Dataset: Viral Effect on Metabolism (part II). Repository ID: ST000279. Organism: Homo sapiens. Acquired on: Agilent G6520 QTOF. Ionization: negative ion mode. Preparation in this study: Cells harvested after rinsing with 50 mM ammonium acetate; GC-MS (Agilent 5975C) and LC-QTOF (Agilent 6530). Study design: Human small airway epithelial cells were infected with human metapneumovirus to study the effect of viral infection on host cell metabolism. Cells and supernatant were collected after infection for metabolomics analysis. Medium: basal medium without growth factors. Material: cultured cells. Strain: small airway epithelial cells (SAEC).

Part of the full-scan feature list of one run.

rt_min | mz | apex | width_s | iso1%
19.38 | 445.286 | 1.2e3 | 10 | -
19.38 | 198.958 | 1.1e3 | 20 | -
19.39 | 304.170 | 1.4e3 | 84 | -
19.41 | 463.285 | 1.8e3 | 11 | -
19.41 | 462.065 | 1.5e3 | 10 | -
19.41 | 347.212 | 1.4e3 | 161 | 28
19.43 | 463.291 | 1.6e3 | 7 | -
19.43 | 132.997 | 1.3e3 | 89 | -
19.43 | 255.025 | 1.2e3 | 38 | -
19.44 | 253.068 | 1.4e3 | 9 | -
19.46 | 271.027 | 1.4e3 | 14 | -
19.46 | 133.000 | 1.2e3 | 11 | -
19.46 | 205.053 | 1.1e3 | 87 | -
19.48 | 487.279 | 1.5e3 | 22 | -
19.49 | 196.993 | 1.8e3 | 81 | -
19.49 | 475.301 | 1.1e3 | 21 | -
19.51 | 419.274 | 1.2e3 | 76 | -
19.53 | 479.971 | 3.1e3 | 13 | 17
19.53 | 134.971 | 1.5e3 | 39 | -
19.54 | 501.955 | 1.5e3 | 12 | -
19.54 | 583.339 | 1.1e3 | 9 | -
19.56 | 609.352 | 1.6e3 | 332 | -
19.56 | 233.924 | 1.5e3 | 57 | -
19.56 | 188.941 | 1.4e3 | 12 | -
19.56 | 830.099 | 1.1e3 | 11 | 43
19.61 | 432.265 | 1.6e3 | 342 | -
19.61 | 881.025 | 1.4e3 | 195 | -
19.61 | 461.283 | 1.4e3 | 9 | -
19.61 | 284.270 | 1.4e3 | 8 | -
19.64 | 365.226 | 1.7e3 | 13 | -
19.64 | 375.175 | 1.5e3 | 30 | -
19.66 | 463.281 | 1.4e3 | 11 | 45
19.66 | 608.382 | 1.2e3 | 101 | -
19.68 | 188.940 | 1.4e3 | 28 | -
19.69 | 338.990 | 3.3e3 | 16 | -
19.69 | 253.070 | 1.4e3 | 18 | -
19.71 | 489.275 | 1.6e3 | 70 | -
19.71 | 186.978 | 1.6e3 | 7 | -
19.71 | 134.974 | 1.2e3 | 8 | -
19.73 | 396.860 | 1.1e3 | 27 | -
